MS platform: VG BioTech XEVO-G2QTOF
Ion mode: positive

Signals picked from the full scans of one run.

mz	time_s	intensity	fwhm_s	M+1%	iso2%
490.280	692	2.9e2	7	27	-
236.139	692	2.3e2	9	-	-
112.088	692	1.6e2	10	-	-
897.623	692	1.2e2	6	-	-
409.160	692	1.0e2	11	-	-
534.320	694	2.6e2	5	-	-
365.162	694	2.3e2	7	-	-
656.542	694	2.2e2	4	-	-
898.612	694	2.1e2	10	-	-
468.275	694	2.0e2	8	-	-
468.776	694	1.9e2	6	-	-
182.189	694	1.6e2	10	-	-
556.325	694	1.3e2	3	-	-
634.457	694	1.2e2	7	-	-
633.108	694	1.1e2	6	-	-
833.638	694	1.0e2	6	-	-
391.277	695	2.8e2	2	-	-
512.810	695	2.7e2	8	-	-
547.378	695	2.1e2	7	-	-
231.099	695	2.1e2	13	-	-
100.076	695	2.0e2	6	-	-
744.574	695	1.9e2	6	-	-
226.181	695	1.5e2	9	-	-
184.983	695	1.4e2	10	-	-
335.191	696	2.9e2	7	-	-
524.453	696	2.6e2	3	-	-
351.194	696	2.4e2	8	-	-
158.118	696	1.3e2	6	-	-
111.080	696	1.1e2	11	-	-
679.450	696	1.0e2	12	-	-
187.128	696	3.5e2	3	-	-
568.470	696	2.5e2	2	-	-
700.547	696	2.3e2	4	-	-
744.588	696	1.9e2	7	-	-
191.960	696	1.6e2	6	-	-
788.616	696	1.5e2	6	-	-
130.156	697	3.5e2	8	-	-
612.510	697	2.9e2	5	-	-
525.223	697	2.7e2	5	-	-
591.414	697	1.7e2	5	-	-
458.323	697	1.6e2	2	-	-
129.066	697	1.1e2	9	-	-
146.979	697	3.6e2	19	-	-
809.550	697	3.1e2	6	-	-
130.161	697	2.8e2	7	-	-
231.100	697	2.1e2	7	-	-
503.358	697	1.7e2	4	-	-
766.489	697	1.6e2	10	-	-
425.168	697	1.4e2	8	-	-
767.502	697	1.2e2	12	-	-
525.451	697	1.0e2	4	-	-
480.431	698	2.3e2	5	-	-
897.605	698	2.2e2	4	-	-
369.202	698	1.5e2	2	-	-
379.148	698	1.3e2	9	-	-
413.165	698	1.1e2	16	-	-
122.922	698	1.1e2	12	-	-
809.525	698	3.1e2	6	-	-
338.339	698	2.9e2	4	-	-
459.323	698	1.4e2	6	-	-
379.157	698	1.0e2	7	-	-
86.079	698	1.0e2	10	-	-
413.308	699	2.7e2	5	-	-
766.525	699	2.5e2	5	-	-
236.962	699	2.4e2	5	-	-
354.409	699	2.1e2	13	-	-
941.605	699	1.2e2	7	-	-
415.184	699	1.2e2	10	-	-
225.168	700	3.6e2	5	-	-
336.202	700	1.3e2	6	-	-
425.145	700	1.4e2	6	-	-
723.498	700	1.2e2	6	-	-
352.198	700	1.1e2	6	-	-
353.209	702	2.3e2	10	-	-
235.178	702	2.0e2	4	-	-
721.475	702	1.8e2	7	-	-
458.273	702	1.7e2	9	-	-
677.453	702	1.5e2	9	-	-
395.152	702	1.0e2	5	-	-
381.160	703	2.4e2	5	-	-
129.063	703	1.7e2	7	-	-
422.303	703	1.2e2	11	-	-
222.853	703	1.0e2	8	-	-
811.529	703	1.0e2	6	-	-
399.191	703	2.3e2	5	33	-
525.212	703	2.2e2	7	-	-
122.925	703	2.0e2	11	-	-
149.021	703	1.5e2	7	-	-
179.068	703	1.4e2	4	-	-
415.193	703	1.2e2	5	-	-
207.156	703	1.2e2	7	-	-
184.982	704	1.8e2	2	-	-
226.179	704	1.7e2	7	-	-
420.314	704	1.2e2	7	-	-
200.130	705	3.5e2	7	-	-
365.169	705	2.7e2	7	-	-
369.206	705	1.8e2	4	-	-
112.085	705	1.0e2	3	-	-
633.432	705	1.9e2	5	-	-
837.514	705	1.3e2	5	-	-
254.153	706	2.4e2	8	-	-
235.181	706	1.8e2	6	-	-
399.187	706	1.8e2	6	-	-
422.311	706	1.4e2	11	-	-
233.079	706	2.4e2	22	-	-
637.425	706	1.8e2	8	-	-
231.104	706	1.5e2	4	-	-
429.236	706	1.5e2	6	-	-
638.416	707	2.5e2	3	-	-
279.097	707	1.5e2	7	-	-
353.185	707	1.3e2	2	-	-
102.076	707	1.3e2	8	-	-
149.026	707	1.2e2	7	-	-
170.092	707	1.1e2	5	-	-
184.129	707	1.0e2	4	-	-
385.200	707	2.0e2	3	-	-
88.074	707	1.8e2	4	-	-
413.169	707	1.2e2	8	-	-
354.418	707	1.2e2	5	-	-
240.152	707	1.1e2	5	-	-
637.400	708	3.4e2	6	-	-
363.153	709	3.2e2	6	-	-
140.106	709	1.6e2	15	-	-
383.188	709	1.6e2	15	-	-
337.224	709	1.2e2	5	-	-
170.100	710	1.5e2	7	-	-
251.186	710	1.5e2	7	-	-
565.156	710	1.2e2	8	-	-
207.161	710	1.1e2	5	-	-
100.114	710	1.0e2	8	-	-
231.096	711	2.1e2	4	-	-
765.526	711	1.1e2	5	-	-
206.882	712	1.1e2	5	-	-
146.982	713	3.6e2	9	-	-
321.311	713	3.2e2	4	-	-
354.409	713	2.2e2	21	-	-
235.137	713	2.2e2	3	-	-
548.836	713	1.9e2	9	-	-
189.965	713	1.3e2	5	-	-
102.072	713	1.2e2	5	-	-
254.154	713	3.0e2	3	-	-
136.022	713	2.1e2	22	-	-
240.161	713	2.1e2	4	-	-
337.215	713	2.0e2	9	-	-
228.196	714	2.5e2	5	-	-
200.136	714	1.1e2	4	-	-
504.812	715	2.2e2	7	-	-
198.147	715	1.8e2	9	-	-
279.095	715	1.8e2	10	-	-
570.340	715	1.7e2	8	-	-
515.863	715	1.7e2	7	-	-
235.176	715	1.5e2	5	-	-
1013.676	715	2.1e2	4	-	-
493.839	715	2.1e2	8	-	-
140.106	715	2.0e2	6	-	-
225.169	716	2.7e2	6	-	-
235.179	716	2.2e2	4	-	-
158.118	716	2.0e2	4	-	-
336.202	716	1.3e2	8	-	-
429.238	716	1.1e2	7	-	-
504.315	716	3.6e2	4	-	-
353.207	716	2.5e2	13	-	-
111.018	716	2.4e2	9	-	-
399.194	716	2.0e2	7	-	-
187.130	716	1.8e2	5	-	-
882.590	716	1.2e2	6	-	-
207.158	718	2.0e2	11	-	-
425.159	718	1.9e2	5	-	-
749.542	718	1.9e2	5	-	-
969.672	718	1.7e2	5	-	-
970.655	718	1.6e2	9	-	-
633.440	718	1.2e2	5	-	-
482.293	719	2.3e2	6	-	-
122.925	719	1.6e2	7	-	-
100.074	719	1.6e2	6	-	-
565.147	719	1.2e2	6	-	-
429.171	719	1.0e2	10	-	-
236.959	719	2.1e2	6	-	-
525.234	719	1.8e2	3	-	-
112.088	719	1.7e2	7	-	-
618.451	719	1.7e2	3	-	-
640.547	719	1.7e2	4	-	-
548.334	720	2.1e2	3	-	-
526.827	720	1.9e2	10	-	-
353.193	720	1.3e2	5	-	-
189.955	720	1.2e2	5	-	-
199.179	720	1.1e2	6	-	-
573.421	721	3.6e2	3	-	-
365.163	721	3.4e2	4	-	-
617.437	721	3.1e2	10	-	-
661.472	721	3.1e2	8	-	-
706.489	721	1.8e2	4	-	-
102.076	721	1.6e2	6	-	-
552.487	721	1.3e2	4	-	-
882.618	721	1.2e2	8	-	-
354.402	721	2.3e2	5	-	-
662.473	722	2.3e2	4	-	-
202.183	722	2.2e2	18	-	-
728.589	722	2.0e2	7	-	-
182.191	722	1.6e2	19	-	-
